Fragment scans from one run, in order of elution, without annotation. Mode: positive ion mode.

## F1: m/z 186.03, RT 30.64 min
{(50.0780, 3); (70.0090, 4); (79.0875, 3); (83.0864, 7); (88.0224, 70); (121.0085, 4); (128.9535, 5); (145.0090, 4); (163.0186, 100); (181.0292, 76)}

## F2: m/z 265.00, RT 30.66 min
{(185.0555, 3); (207.8801, 3); (223.9770, 35); (241.9879, 100); (256.0039, 25); (265.0038, 76)}

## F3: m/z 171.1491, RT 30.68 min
{(72.0453, 55); (83.0865, 12); (89.0717, 97); (155.0584, 2); (171.1497, 100)}

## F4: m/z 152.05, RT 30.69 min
{(56.9890, 2); (58.0661, 23); (59.0740, 43); (72.0107, 2); (79.9058, 2); (152.0476, 100)}

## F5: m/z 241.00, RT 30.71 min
{(213.9933, 25); (223.9772, 7); (232.0036, 18); (241.0040, 100)}

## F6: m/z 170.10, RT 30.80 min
{(72.0452, 47); (88.9485, 4); (89.0718, 99); (114.9622, 6); (170.0968, 100)}

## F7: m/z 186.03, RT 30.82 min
{(83.0865, 8); (88.0224, 68); (96.8571, 4); (109.9559, 4); (163.0186, 100); (170.0593, 4); (181.0293, 66)}

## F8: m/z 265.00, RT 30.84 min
{(89.8762, 3); (95.9841, 3); (102.9030, 3); (165.8129, 4); (191.7801, 4); (223.9770, 33); (241.9878, 100); (256.0041, 28); (265.0038, 70)}

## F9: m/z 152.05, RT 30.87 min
{(54.9399, 1); (58.0662, 22); (59.0740, 29); (67.0547, 1); (70.0381, 2); (71.0875, 1); (94.8776, 2); (152.0477, 100)}

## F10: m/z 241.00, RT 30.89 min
{(69.9160, 19); (69.9888, 14); (94.0264, 19); (213.9938, 100); (225.0154, 18); (232.0039, 40)}

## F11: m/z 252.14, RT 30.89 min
{(98.9851, 100); (104.1079, 64); (119.8827, 8); (180.0301, 8); (191.1220, 9); (235.0160, 9); (241.9880, 13)}

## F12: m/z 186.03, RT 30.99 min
{(55.0445, 4); (83.0862, 4); (88.0224, 66); (115.8875, 3); (131.9775, 4); (163.0187, 100); (181.0295, 68)}

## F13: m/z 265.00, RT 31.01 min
{(69.9587, 3); (69.9981, 3); (179.9468, 4); (223.9773, 32); (241.9881, 100); (256.0042, 25); (263.0301, 4)}

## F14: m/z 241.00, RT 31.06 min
{(198.9837, 5); (213.9930, 27); (215.8420, 6); (223.9778, 7); (232.0038, 11); (241.0039, 100)}

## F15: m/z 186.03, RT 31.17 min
{(83.0861, 4); (88.0225, 73); (128.9535, 5); (139.0185, 4); (148.0165, 4); (163.0187, 100); (181.0293, 69)}

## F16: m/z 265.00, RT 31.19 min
{(85.8729, 3); (223.9777, 32); (241.9881, 100); (256.0043, 27)}

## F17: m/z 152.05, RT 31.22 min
{(51.1624, 1); (58.0662, 23); (59.0740, 37); (60.6177, 2); (62.4005, 1); (67.1988, 2); (152.0477, 100)}

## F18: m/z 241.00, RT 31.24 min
{(71.0544, 21); (199.8780, 23); (213.9933, 100); (232.0034, 86)}

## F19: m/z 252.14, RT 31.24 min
{(59.9002, 6); (71.0990, 6); (83.8805, 6); (98.9850, 100); (104.1078, 43); (104.1143, 7); (150.0906, 7); (241.9880, 10)}

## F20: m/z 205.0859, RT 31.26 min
{(57.0709, 23); (68.6623, 3); (74.1782, 3); (76.6197, 3); (77.1578, 3); (95.3279, 3); (100.5176, 4); (116.0534, 16); (119.3602, 4); (149.0237, 100)}

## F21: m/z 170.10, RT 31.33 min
{(72.0454, 57); (83.0868, 6); (89.0718, 100); (170.0970, 98)}

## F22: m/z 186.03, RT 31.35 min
{(83.0864, 6); (85.8649, 3); (88.0223, 61); (139.0182, 4); (163.0185, 100); (181.0292, 64)}

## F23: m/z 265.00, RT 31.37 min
{(59.9007, 4); (62.9725, 4); (66.0288, 3); (223.9768, 37); (241.9881, 100); (256.0040, 19)}

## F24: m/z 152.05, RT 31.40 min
{(51.9917, 1); (58.0661, 31); (59.0740, 37); (87.9194, 2); (98.9779, 2); (152.0477, 100)}

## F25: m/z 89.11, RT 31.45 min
{(70.0661, 73); (71.0695, 9); (72.0454, 74); (72.0817, 100)}

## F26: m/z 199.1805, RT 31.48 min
{(69.0708, 17); (74.0973, 100); (95.0617, 2); (100.0764, 29); (111.1176, 16); (127.0580, 2); (157.9753, 2); (175.9858, 11); (199.1814, 18)}

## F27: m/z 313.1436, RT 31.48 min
{(57.0565, 6); (74.0140, 7); (77.0135, 6); (80.8749, 7); (91.0548, 100); (148.9791, 8); (149.0235, 29); (237.9665, 10); (239.7529, 9)}

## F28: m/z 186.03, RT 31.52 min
{(57.0711, 3); (83.0864, 5); (88.0224, 69); (128.9538, 4); (139.0182, 5); (163.0184, 100); (181.0294, 82)}

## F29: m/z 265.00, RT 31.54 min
{(165.8833, 4); (223.9773, 36); (241.9877, 100); (256.0036, 23)}

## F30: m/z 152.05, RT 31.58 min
{(58.0662, 25); (59.0740, 32); (98.9770, 2); (147.0337, 2); (152.0478, 100)}

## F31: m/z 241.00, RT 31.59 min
{(120.1210, 16); (213.9935, 100); (223.9777, 33); (232.0029, 23)}

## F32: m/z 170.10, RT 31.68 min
{(72.0454, 55); (89.0718, 100); (93.0583, 7); (170.0968, 85)}

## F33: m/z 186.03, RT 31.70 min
{(83.0865, 8); (88.0224, 62); (163.0189, 100); (181.0292, 77)}

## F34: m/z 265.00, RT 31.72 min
{(66.9724, 4); (223.9777, 38); (241.9880, 100); (256.0039, 23)}

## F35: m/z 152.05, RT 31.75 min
{(58.0662, 29); (59.0740, 36); (66.9625, 2); (114.8778, 2); (152.0477, 100)}

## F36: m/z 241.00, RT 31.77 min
{(101.9631, 23); (173.9395, 26); (213.9937, 100); (232.0041, 50)}

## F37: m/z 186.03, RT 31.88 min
{(51.0142, 3); (83.0863, 15); (88.0224, 73); (121.0084, 5); (128.9538, 5); (142.0690, 4); (163.0184, 100); (181.0289, 80)}

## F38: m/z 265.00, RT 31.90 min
{(100.9632, 4); (223.9777, 34); (241.9884, 100); (256.0027, 21)}

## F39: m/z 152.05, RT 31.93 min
{(58.0661, 31); (59.0740, 36); (67.9823, 2); (152.0477, 100)}

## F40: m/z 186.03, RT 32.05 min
{(50.0542, 3); (70.8872, 4); (88.0224, 68); (139.0193, 6); (163.0188, 100); (181.0293, 85)}

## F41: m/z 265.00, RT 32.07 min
{(57.0122, 6); (199.9770, 7); (223.9777, 47); (241.9883, 100); (256.0036, 17)}

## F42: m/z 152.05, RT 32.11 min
{(58.0662, 26); (59.0740, 33); (81.6956, 2); (84.3723, 2); (109.2656, 2); (138.5391, 2); (152.0478, 100)}

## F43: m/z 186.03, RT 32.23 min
{(83.0865, 16); (88.0224, 71); (103.1267, 4); (121.0077, 4); (163.0184, 100); (181.0291, 74)}

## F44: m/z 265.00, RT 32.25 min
{(223.9775, 28); (241.9877, 100); (256.0038, 11); (265.0039, 76)}

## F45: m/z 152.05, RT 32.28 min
{(58.0662, 34); (59.0740, 38); (64.9850, 2); (142.1043, 2); (152.0478, 100)}

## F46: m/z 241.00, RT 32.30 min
{(51.0691, 18); (94.8585, 22); (213.9932, 100); (232.0038, 49)}

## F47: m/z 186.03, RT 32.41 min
{(70.0919, 5); (83.0868, 9); (88.0224, 55); (163.0186, 100); (181.0292, 91)}

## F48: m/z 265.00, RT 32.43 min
{(143.9344, 7); (164.9867, 8); (223.9777, 41); (241.9883, 100); (256.0039, 16)}

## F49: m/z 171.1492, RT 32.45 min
{(72.0454, 55); (83.0865, 12); (89.0718, 100); (171.1496, 79)}

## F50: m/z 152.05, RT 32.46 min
{(58.0662, 27); (59.0740, 28); (60.0520, 2); (94.0203, 2); (134.0594, 2); (152.0478, 100)}

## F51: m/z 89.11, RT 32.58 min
{(70.0661, 99); (71.0694, 7); (72.0453, 83); (72.0817, 100)}

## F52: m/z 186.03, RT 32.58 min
{(83.0861, 5); (88.0224, 58); (163.0185, 100); (181.0290, 65)}

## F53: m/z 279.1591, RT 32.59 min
{(57.0709, 13); (95.8997, 6); (113.0604, 11); (149.0237, 100)}

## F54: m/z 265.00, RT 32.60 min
{(223.9770, 40); (241.9882, 100); (256.0037, 27); (265.0038, 78)}

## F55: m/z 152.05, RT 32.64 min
{(54.8983, 2); (58.0662, 27); (59.0740, 34); (61.9028, 2); (152.0476, 100)}

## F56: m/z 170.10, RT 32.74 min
{(64.9901, 5); (72.0454, 60); (83.0864, 8); (89.0718, 94); (170.0970, 100)}

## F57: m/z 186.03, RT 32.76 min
{(53.0676, 3); (83.0865, 5); (88.0224, 51); (139.0185, 5); (163.0186, 100); (181.0291, 68)}

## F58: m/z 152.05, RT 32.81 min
{(58.0662, 27); (59.0740, 32); (70.0360, 2); (152.0475, 100)}

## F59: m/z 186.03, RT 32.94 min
{(55.0553, 4); (62.0026, 3); (83.0865, 7); (88.0224, 66); (130.9391, 9); (139.0184, 6); (163.0186, 100); (181.0290, 95)}

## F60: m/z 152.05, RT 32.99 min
{(58.0662, 27); (59.0740, 30); (152.0477, 100)}

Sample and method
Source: Sphingomonas_sp
Acquired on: Q Exactive
Preparation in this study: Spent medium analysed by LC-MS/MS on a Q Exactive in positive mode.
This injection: strain: URHD0057; method: Q Exactive, positive mode, LC-MS/MS; treatment: bacterial isolate incubation in plant exudates; material: spent medium
Study: Avena isolates exudates uptake
MassIVE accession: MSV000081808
